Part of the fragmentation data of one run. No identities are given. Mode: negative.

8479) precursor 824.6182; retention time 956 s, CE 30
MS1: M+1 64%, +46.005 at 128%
msms <- data.frame(moz = c(302.835, 363.326, 281.249, 693.400, 586.033, 600.482, 202.866, 213.894, 487.186, 136.043, 216.955, 377.422, 195.950),
  y = c(999, 701, 605, 567, 529, 519, 510, 483, 478, 440, 440, 435, 396))

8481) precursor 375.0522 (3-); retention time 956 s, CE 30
msms <- data.frame(moz = c(211.944, 329.046, 214.639, 302.835, 861.845, 214.648, 211.928, 214.629, 401.668, 500.268, 825.248, 766.665, 561.562, 115.556, 122.484, 130.702, 119.090, 81.084),
  y = c(999, 611, 432, 407, 305, 304, 287, 271, 257, 240, 239, 236, 230, 224, 222, 219, 214, 213))

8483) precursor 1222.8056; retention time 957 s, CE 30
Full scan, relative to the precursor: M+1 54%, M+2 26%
msms <- data.frame(moz = c(302.821, 302.842, 703.066, 101.023, 988.911, 712.696, 971.297, 526.055, 780.925, 221.065, 561.437, 445.770, 100.936, 106.884),
  y = c(999, 714, 474, 425, 372, 365, 355, 346, 345, 342, 318, 296, 285, 283))

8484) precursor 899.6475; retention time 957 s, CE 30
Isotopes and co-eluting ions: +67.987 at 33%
msms <- data.frame(moz = c(112.985, 302.837, 500.681, 597.730, 313.762, 540.022, 543.475, 507.059, 409.962, 129.924),
  y = c(999, 938, 402, 371, 360, 359, 358, 348, 338, 312))

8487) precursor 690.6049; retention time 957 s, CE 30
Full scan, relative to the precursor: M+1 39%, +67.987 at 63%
msms <- data.frame(moz = c(302.839, 302.820, 420.783, 244.915, 175.086, 674.405, 345.361, 258.019, 125.853, 124.891, 52.051, 186.133),
  y = c(999, 713, 605, 521, 518, 506, 486, 484, 460, 459, 453, 446))

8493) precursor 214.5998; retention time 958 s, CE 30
msms <- data.frame(moz = c(164.189, 67.046, 93.883, 65.010),
  y = c(999, 851, 795, 790))

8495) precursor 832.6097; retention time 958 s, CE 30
msms <- data.frame(moz = c(772.640, 168.042, 302.824, 78.958, 281.248, 413.308, 260.273, 730.020, 282.912, 577.840, 415.318, 243.282, 710.376, 338.385, 302.846, 506.203, 397.046),
  y = c(999, 739, 173, 164, 123, 76, 75, 71, 71, 69, 68, 68, 66, 64, 62, 61, 57))

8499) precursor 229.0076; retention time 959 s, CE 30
msms <- data.frame(moz = c(112.984, 182.988, 68.995, 182.980, 189.038, 119.157),
  y = c(999, 305, 170, 56, 48, 47))

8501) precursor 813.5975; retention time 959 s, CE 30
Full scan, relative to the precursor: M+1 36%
msms <- data.frame(moz = c(210.912, 112.985, 210.924, 302.825, 68.995, 713.112, 772.571, 683.614, 210.943, 644.377, 662.273, 249.784, 214.785, 58.914, 278.872, 61.928),
  y = c(999, 778, 701, 494, 257, 196, 189, 185, 155, 152, 149, 148, 143, 130, 127, 121))

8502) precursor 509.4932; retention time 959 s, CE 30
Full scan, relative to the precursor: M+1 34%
msms <- data.frame(moz = c(210.908, 210.892, 302.825, 449.205, 470.214, 157.199, 302.843, 54.995, 54.898),
  y = c(999, 340, 301, 200, 176, 165, 164, 148, 147))

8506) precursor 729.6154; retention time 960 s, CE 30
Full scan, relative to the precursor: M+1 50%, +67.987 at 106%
msms <- data.frame(moz = c(302.820, 302.839, 597.107, 158.207, 409.868, 430.098, 312.925),
  y = c(999, 993, 575, 554, 537, 525, 500))

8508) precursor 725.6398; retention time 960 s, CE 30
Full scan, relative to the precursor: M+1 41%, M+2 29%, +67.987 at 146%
msms <- data.frame(moz = c(302.830, 275.056, 437.445, 544.452, 260.305, 219.822, 293.128, 246.042, 217.235, 57.058),
  y = c(999, 413, 402, 388, 350, 340, 337, 329, 310, 307))

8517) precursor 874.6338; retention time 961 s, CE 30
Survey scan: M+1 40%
msms <- data.frame(moz = c(302.825, 702.543, 62.086, 552.992, 583.159, 252.149, 96.893, 96.131, 291.807),
  y = c(999, 407, 345, 283, 271, 245, 234, 232, 228))

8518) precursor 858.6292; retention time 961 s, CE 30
msms <- data.frame(moz = c(168.042, 798.657, 78.958, 302.824, 702.234, 169.046, 281.248, 466.673, 743.551, 459.106, 80.953, 799.451, 161.188, 218.268, 208.172, 376.935, 131.878, 210.850),
  y = c(999, 951, 351, 155, 98, 94, 89, 78, 77, 75, 73, 73, 72, 71, 67, 62, 61, 61))

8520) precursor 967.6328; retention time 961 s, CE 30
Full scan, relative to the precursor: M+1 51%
msms <- data.frame(moz = c(302.828, 112.984, 883.694, 736.758, 169.922, 250.120, 461.196, 211.787, 339.904, 332.974),
  y = c(999, 757, 368, 340, 336, 329, 328, 316, 302, 298))

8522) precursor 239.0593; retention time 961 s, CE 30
msms <- data.frame(moz = c(223.028, 195.138, 100.950, 156.104, 62.049, 97.129, 51.054, 154.063),
  y = c(999, 318, 156, 139, 135, 133, 132, 131))

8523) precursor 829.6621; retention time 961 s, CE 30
msms <- data.frame(moz = c(302.827, 585.512, 163.908, 325.862, 582.281, 70.929, 64.892, 286.166, 131.012, 437.191, 138.022, 156.908, 157.065),
  y = c(999, 406, 371, 359, 343, 337, 318, 316, 305, 303, 286, 278, 273))

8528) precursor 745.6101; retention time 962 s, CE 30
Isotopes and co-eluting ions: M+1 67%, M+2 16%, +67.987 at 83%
msms <- data.frame(moz = c(302.835, 477.199, 183.019, 70.040, 74.952),
  y = c(999, 417, 388, 386, 376))

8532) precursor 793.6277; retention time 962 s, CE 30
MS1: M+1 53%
msms <- data.frame(moz = c(211.078, 211.065, 302.827, 379.764, 595.229, 119.920, 138.894, 303.853, 485.282, 219.151),
  y = c(999, 426, 347, 160, 160, 140, 139, 137, 136, 125))

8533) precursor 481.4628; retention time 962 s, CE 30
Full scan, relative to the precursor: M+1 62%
msms <- data.frame(moz = c(211.069, 302.831, 481.461, 211.089, 350.176, 423.089, 211.049, 201.946, 138.990, 161.076, 114.850, 58.953),
  y = c(999, 556, 319, 310, 299, 282, 280, 277, 254, 246, 226, 209))

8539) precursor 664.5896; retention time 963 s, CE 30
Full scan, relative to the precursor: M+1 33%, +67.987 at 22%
msms <- data.frame(moz = c(302.833, 214.631, 214.641, 97.825, 61.226, 215.317, 165.356, 85.877, 68.675, 93.753, 64.066, 65.757, 83.465, 152.257, 50.707, 51.636, 65.511),
  y = c(999, 734, 660, 380, 342, 324, 324, 309, 308, 307, 298, 294, 293, 293, 288, 282, 281))

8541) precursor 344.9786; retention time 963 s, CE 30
msms <- data.frame(moz = c(280.983, 302.830, 145.924, 196.252, 126.996, 102.134, 80.923, 127.003),
  y = c(999, 594, 500, 414, 393, 387, 379, 350))

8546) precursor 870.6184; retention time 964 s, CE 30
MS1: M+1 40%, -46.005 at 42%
msms <- data.frame(moz = c(302.837, 326.964, 281.250, 738.701, 231.139, 84.997),
  y = c(999, 376, 376, 357, 335, 291))

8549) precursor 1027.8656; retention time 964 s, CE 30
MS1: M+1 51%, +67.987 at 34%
msms <- data.frame(moz = c(302.828, 636.011, 306.976, 543.780, 302.917, 405.498, 121.049, 251.197, 153.069, 133.172, 86.022),
  y = c(999, 401, 368, 332, 327, 325, 290, 285, 280, 279, 274))

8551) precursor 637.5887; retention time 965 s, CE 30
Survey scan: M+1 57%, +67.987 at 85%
msms <- data.frame(moz = c(302.829, 597.946, 279.036, 453.933, 117.976),
  y = c(999, 733, 639, 635, 561))

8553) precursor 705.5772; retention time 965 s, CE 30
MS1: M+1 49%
msms <- data.frame(moz = c(302.836, 112.985, 595.446, 592.049, 415.181, 235.164, 64.887, 55.040, 58.061),
  y = c(999, 780, 600, 536, 499, 477, 471, 447, 429))

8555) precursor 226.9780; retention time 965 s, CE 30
msms <- data.frame(moz = c(112.984, 68.995, 158.977, 130.982, 158.204, 142.992, 90.990, 111.022),
  y = c(999, 174, 39, 28, 24, 23, 21, 20))

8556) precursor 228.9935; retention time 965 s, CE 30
msms <- data.frame(moz = c(112.984, 182.988, 68.995, 208.179),
  y = c(999, 298, 150, 51))

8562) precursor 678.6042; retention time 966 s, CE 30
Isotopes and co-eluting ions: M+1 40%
msms <- data.frame(moz = c(553.095, 326.314, 459.410, 302.829, 205.126),
  y = c(999, 945, 940, 914, 844))

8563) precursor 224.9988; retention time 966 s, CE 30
msms <- data.frame(moz = c(111.005, 224.999, 164.895, 181.008, 91.893, 163.813, 185.035, 54.020),
  y = c(999, 880, 350, 281, 218, 214, 206, 179))

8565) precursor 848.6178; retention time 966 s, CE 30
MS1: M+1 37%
msms <- data.frame(moz = c(302.831, 303.233, 702.908, 365.342, 702.476, 817.542, 92.127, 577.645, 182.175, 329.658, 490.392, 163.986, 238.896, 530.150),
  y = c(999, 497, 398, 273, 229, 211, 204, 200, 198, 198, 193, 181, 178, 176))

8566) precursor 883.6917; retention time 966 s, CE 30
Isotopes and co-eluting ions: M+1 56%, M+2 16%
msms <- data.frame(moz = c(302.824, 168.042, 629.198, 325.859, 62.061, 367.946, 399.922, 64.976, 140.879, 198.246, 88.073, 153.883, 257.870, 164.155),
  y = c(999, 481, 407, 401, 396, 394, 379, 372, 365, 361, 344, 339, 339, 309))

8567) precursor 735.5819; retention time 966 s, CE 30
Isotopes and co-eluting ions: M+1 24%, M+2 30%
msms <- data.frame(moz = c(76.999, 138.057, 97.960, 269.105, 302.821, 256.728, 53.983),
  y = c(999, 996, 972, 940, 931, 865, 835))

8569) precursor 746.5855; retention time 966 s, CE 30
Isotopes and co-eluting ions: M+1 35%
msms <- data.frame(moz = c(112.985, 302.835, 68.995, 115.072, 293.883, 623.689, 137.970, 302.375, 142.865, 61.987, 536.624, 74.038),
  y = c(999, 315, 273, 200, 196, 193, 191, 186, 175, 173, 170, 146))

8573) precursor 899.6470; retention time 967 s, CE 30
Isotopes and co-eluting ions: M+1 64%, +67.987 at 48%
msms <- data.frame(moz = c(112.984, 302.824, 549.727, 84.116, 386.168, 775.573, 703.139, 293.914),
  y = c(999, 409, 309, 279, 270, 258, 247, 236))

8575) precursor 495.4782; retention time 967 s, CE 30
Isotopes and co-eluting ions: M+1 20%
msms <- data.frame(moz = c(210.987, 302.834, 281.007, 104.019, 211.005, 95.046, 210.966),
  y = c(999, 643, 358, 305, 266, 258, 257))

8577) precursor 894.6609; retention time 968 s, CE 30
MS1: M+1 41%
msms <- data.frame(moz = c(302.832, 636.539, 575.500, 93.062, 168.986, 473.693, 229.874, 104.136, 97.952, 88.966, 139.167),
  y = c(999, 339, 338, 318, 297, 291, 285, 283, 283, 272, 267))

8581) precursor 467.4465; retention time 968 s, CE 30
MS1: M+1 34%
msms <- data.frame(moz = c(211.158, 211.140, 302.836, 211.177, 384.860, 393.339, 456.206, 272.278, 249.262, 53.897),
  y = c(999, 567, 394, 329, 300, 294, 278, 252, 252, 249))

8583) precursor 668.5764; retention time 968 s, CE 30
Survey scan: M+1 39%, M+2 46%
msms <- data.frame(moz = c(302.824, 552.789, 173.912, 79.071, 499.299, 374.141, 197.108, 465.558, 53.069, 75.066),
  y = c(999, 532, 531, 529, 519, 516, 505, 486, 475, 470))

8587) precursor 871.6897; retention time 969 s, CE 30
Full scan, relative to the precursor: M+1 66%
msms <- data.frame(moz = c(302.832, 411.949, 728.811, 302.862, 564.682, 241.766, 323.316, 439.536, 426.826, 148.125, 118.106, 388.673, 777.819, 474.242, 225.947, 512.429, 525.962, 299.708),
  y = c(999, 409, 404, 402, 401, 389, 385, 373, 371, 364, 358, 350, 350, 345, 336, 330, 324, 323))

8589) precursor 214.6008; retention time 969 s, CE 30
msms <- data.frame(moz = c(198.990, 189.113, 192.180, 169.025),
  y = c(999, 957, 945, 868))

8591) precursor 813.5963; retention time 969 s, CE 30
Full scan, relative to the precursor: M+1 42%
msms <- data.frame(moz = c(112.985, 302.840, 302.819, 707.737, 707.807, 446.401, 68.995, 228.900, 282.138, 500.782, 108.135, 144.119),
  y = c(999, 638, 421, 252, 212, 169, 169, 164, 164, 161, 157, 140))

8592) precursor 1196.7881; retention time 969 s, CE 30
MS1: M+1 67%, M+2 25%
msms <- data.frame(moz = c(302.824, 101.023, 221.066, 702.396, 835.357, 786.220, 995.193, 1098.729, 500.080, 792.701, 852.802, 203.850, 376.441, 186.001, 200.145, 159.951, 102.098, 172.115),
  y = c(999, 452, 359, 345, 345, 330, 328, 321, 311, 303, 301, 297, 293, 286, 282, 276, 261, 257))

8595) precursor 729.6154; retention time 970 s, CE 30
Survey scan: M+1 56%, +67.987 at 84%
msms <- data.frame(moz = c(302.830, 62.080, 561.522, 413.473, 301.064, 59.927, 113.877),
  y = c(999, 306, 225, 212, 211, 193, 184))

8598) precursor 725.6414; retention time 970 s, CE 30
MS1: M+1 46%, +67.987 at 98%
msms <- data.frame(moz = c(302.838, 260.320, 647.448, 417.080, 485.441, 114.963, 150.865, 72.969, 627.298, 193.005, 284.698, 257.071),
  y = c(999, 466, 462, 462, 460, 458, 447, 439, 432, 431, 425, 415))

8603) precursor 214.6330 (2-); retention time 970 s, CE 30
msms <- data.frame(moz = c(302.835, 72.345, 173.551, 60.206, 258.605, 112.404, 53.420, 287.258, 138.351, 209.249, 55.027, 98.035, 63.976, 113.436, 182.917, 111.342, 125.981, 64.723),
  y = c(999, 680, 676, 668, 660, 652, 644, 642, 640, 626, 620, 616, 614, 611, 600, 592, 583, 578))

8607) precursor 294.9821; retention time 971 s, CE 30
msms <- data.frame(moz = c(230.986, 213.028, 60.050, 245.899, 158.977, 213.010, 213.229, 157.177, 57.055),
  y = c(999, 448, 398, 347, 336, 314, 300, 265, 262))

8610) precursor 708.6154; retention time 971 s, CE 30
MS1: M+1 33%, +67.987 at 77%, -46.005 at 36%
msms <- data.frame(moz = c(302.830, 682.829, 310.295, 662.609, 132.143, 76.102, 129.964),
  y = c(999, 333, 321, 313, 306, 282, 278))

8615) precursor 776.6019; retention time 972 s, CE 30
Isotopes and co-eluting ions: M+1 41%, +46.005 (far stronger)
msms <- data.frame(moz = c(302.833, 112.984, 306.080, 370.100, 702.019, 489.067, 102.098, 174.010, 133.911),
  y = c(999, 964, 710, 528, 522, 517, 476, 459, 445))

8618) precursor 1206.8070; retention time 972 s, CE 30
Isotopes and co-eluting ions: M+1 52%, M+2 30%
msms <- data.frame(moz = c(214.185, 302.828, 674.645, 161.044, 89.023, 143.034, 221.066, 179.055, 217.769, 207.204, 115.929, 133.153, 208.131, 119.034, 352.307, 147.193, 97.939, 113.024),
  y = c(999, 509, 489, 439, 425, 338, 326, 302, 298, 287, 268, 265, 262, 252, 251, 251, 246, 244))

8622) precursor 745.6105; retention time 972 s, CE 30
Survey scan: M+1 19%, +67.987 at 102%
msms <- data.frame(moz = c(302.835, 625.970, 604.608, 466.090, 318.027, 655.244, 574.796, 143.876, 160.952, 140.985),
  y = c(999, 511, 508, 490, 463, 450, 431, 408, 402, 390))

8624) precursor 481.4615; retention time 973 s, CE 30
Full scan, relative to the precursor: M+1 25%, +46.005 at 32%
msms <- data.frame(moz = c(302.832, 481.462, 362.870, 157.179, 59.013, 73.035, 176.815, 289.969, 181.953, 214.840, 117.918, 135.959),
  y = c(999, 380, 227, 223, 219, 213, 210, 205, 199, 192, 185, 185))

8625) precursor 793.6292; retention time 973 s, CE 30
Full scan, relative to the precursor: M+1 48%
msms <- data.frame(moz = c(302.821, 703.933, 302.841, 112.984, 587.526, 121.889, 271.318),
  y = c(999, 962, 715, 589, 507, 384, 379))

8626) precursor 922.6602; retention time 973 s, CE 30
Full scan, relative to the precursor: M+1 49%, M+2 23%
msms <- data.frame(moz = c(214.975, 112.985, 120.100, 385.389, 334.126, 695.838, 438.535, 186.196, 438.391, 380.097, 216.049, 429.945),
  y = c(999, 591, 276, 268, 260, 252, 251, 250, 235, 232, 228, 204))

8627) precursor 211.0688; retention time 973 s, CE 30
msms <- data.frame(moz = c(112.984, 167.107, 116.880),
  y = c(999, 633, 393))

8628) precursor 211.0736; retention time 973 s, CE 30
msms <- data.frame(moz = c(112.985, 152.122, 124.132, 98.048, 173.110, 50.921),
  y = c(999, 412, 381, 371, 369, 335))

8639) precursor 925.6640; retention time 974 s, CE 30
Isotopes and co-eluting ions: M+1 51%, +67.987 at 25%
msms <- data.frame(moz = c(302.834, 112.984, 588.015, 763.805, 764.698, 771.163, 879.634, 784.922, 116.025, 103.958),
  y = c(999, 958, 751, 633, 618, 587, 581, 558, 506, 500))

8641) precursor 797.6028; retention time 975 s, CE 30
msms <- data.frame(moz = c(168.042, 112.985, 78.958, 302.824, 464.872, 670.212, 174.016, 330.312, 339.270, 341.986, 509.366),
  y = c(999, 990, 589, 379, 301, 257, 249, 223, 213, 211, 207))

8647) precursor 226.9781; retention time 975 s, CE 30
msms <- data.frame(moz = c(112.984, 68.995, 214.860, 158.978, 142.992, 220.826, 138.080, 50.907),
  y = c(999, 233, 98, 42, 38, 27, 24, 21))

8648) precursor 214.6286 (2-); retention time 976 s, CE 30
msms <- data.frame(moz = c(214.627, 302.825, 222.765, 56.435, 316.920, 246.957, 198.564, 90.297, 85.308, 307.847),
  y = c(999, 494, 419, 418, 404, 401, 350, 322, 320, 316))

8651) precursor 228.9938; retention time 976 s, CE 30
msms <- data.frame(moz = c(112.984, 182.988, 68.995, 193.061, 56.012, 171.030, 92.993, 50.062),
  y = c(999, 291, 160, 43, 42, 42, 40, 36))

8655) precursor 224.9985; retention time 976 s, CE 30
msms <- data.frame(moz = c(111.005, 224.999, 164.894, 181.007, 163.887, 148.900, 158.083, 112.868, 91.125, 208.099),
  y = c(999, 788, 756, 371, 327, 267, 236, 235, 230, 208))

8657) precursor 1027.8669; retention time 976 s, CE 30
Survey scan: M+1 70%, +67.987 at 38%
msms <- data.frame(moz = c(302.833, 114.851, 292.267, 429.386, 535.988, 155.169, 754.506, 100.041),
  y = c(999, 222, 220, 213, 201, 200, 199, 197))

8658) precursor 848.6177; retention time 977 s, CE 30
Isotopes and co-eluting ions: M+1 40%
msms <- data.frame(moz = c(210.922, 302.835, 329.248, 302.818, 397.827, 220.956, 412.997, 158.812, 61.946, 141.092, 123.029),
  y = c(999, 242, 150, 146, 146, 145, 135, 130, 121, 119, 117))

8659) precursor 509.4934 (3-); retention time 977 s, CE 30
msms <- data.frame(moz = c(214.632, 210.905, 214.642, 509.492, 210.885, 1079.222, 633.199, 609.136, 190.981, 136.115, 339.259, 220.679, 114.269, 164.619, 131.670),
  y = c(999, 864, 621, 586, 505, 492, 467, 454, 425, 420, 385, 385, 382, 373, 360))

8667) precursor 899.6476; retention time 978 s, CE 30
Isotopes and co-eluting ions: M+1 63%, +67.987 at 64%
msms <- data.frame(moz = c(302.838, 302.819, 701.083, 668.405, 893.319, 254.309, 650.081, 112.984, 363.826, 160.014, 857.731, 91.050, 499.845, 241.948, 99.992),
  y = c(999, 876, 674, 558, 544, 501, 497, 496, 495, 493, 489, 482, 451, 435, 406))

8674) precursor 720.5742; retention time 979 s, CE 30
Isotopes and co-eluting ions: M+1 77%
msms <- data.frame(moz = c(112.985, 302.827, 670.895, 85.913, 68.995, 349.031, 407.925, 636.267, 278.796, 387.984, 536.010, 99.958, 232.262, 68.889),
  y = c(999, 779, 652, 594, 565, 561, 543, 531, 486, 483, 483, 476, 431, 427))

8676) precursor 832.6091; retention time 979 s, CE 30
msms <- data.frame(moz = c(772.643, 168.043, 302.836, 62.088, 735.997, 331.266, 605.696, 455.714, 767.673, 71.081, 432.065, 283.208, 284.235, 138.135, 78.958, 132.907),
  y = c(999, 676, 590, 234, 178, 163, 161, 154, 152, 146, 145, 142, 137, 137, 133, 132))

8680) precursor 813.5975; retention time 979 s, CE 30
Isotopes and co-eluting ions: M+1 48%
msms <- data.frame(moz = c(112.984, 68.995, 302.833, 208.754, 149.870, 805.847, 770.267, 231.069, 348.694, 482.918, 89.044, 56.949),
  y = c(999, 329, 260, 181, 168, 165, 157, 156, 154, 153, 150, 125))

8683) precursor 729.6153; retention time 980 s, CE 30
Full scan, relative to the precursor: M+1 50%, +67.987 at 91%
msms <- data.frame(moz = c(302.833, 81.065, 185.869, 686.171, 316.770, 622.408, 665.460, 555.801, 441.356, 546.235),
  y = c(999, 856, 838, 790, 751, 745, 743, 698, 687, 685))

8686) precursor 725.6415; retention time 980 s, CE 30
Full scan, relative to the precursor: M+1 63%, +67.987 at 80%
msms <- data.frame(moz = c(302.831, 347.802, 291.801, 197.178, 603.011, 425.391, 323.750, 476.908, 489.899, 263.006, 72.098, 228.066),
  y = c(999, 629, 619, 615, 569, 541, 539, 514, 506, 498, 477, 469))

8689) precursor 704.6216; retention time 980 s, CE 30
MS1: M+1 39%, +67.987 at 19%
msms <- data.frame(moz = c(302.833, 505.195, 81.037, 356.758, 88.116, 65.962),
  y = c(999, 855, 831, 803, 705, 690))

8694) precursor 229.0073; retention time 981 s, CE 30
msms <- data.frame(moz = c(112.984, 182.988, 68.995, 203.993, 95.984),
  y = c(999, 342, 134, 45, 42))

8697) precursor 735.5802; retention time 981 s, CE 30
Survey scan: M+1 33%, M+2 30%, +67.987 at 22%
msms <- data.frame(moz = c(120.990, 479.869, 725.884, 479.998, 464.768, 543.619, 76.956, 80.895),
  y = c(999, 975, 876, 850, 847, 847, 788, 758))

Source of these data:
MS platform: Thermo Q Exactive HF-X Orbitrap
Study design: Hep3B liver cells expressing wild type or I148M mutant PNPLA3 were grown with or without oleic acid to study effects on the cellular lipidome. The design crosses genotype with oleic acid supplementation, with three biological replicates and technical injections each.
This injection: run type: pooled QC; method: data-dependent MS2, negative mode; material: Hep3B Cells; chromatography: Reversed phase; Thermo Accucore C30 (150 x 2.1mm,2.6um)
Project: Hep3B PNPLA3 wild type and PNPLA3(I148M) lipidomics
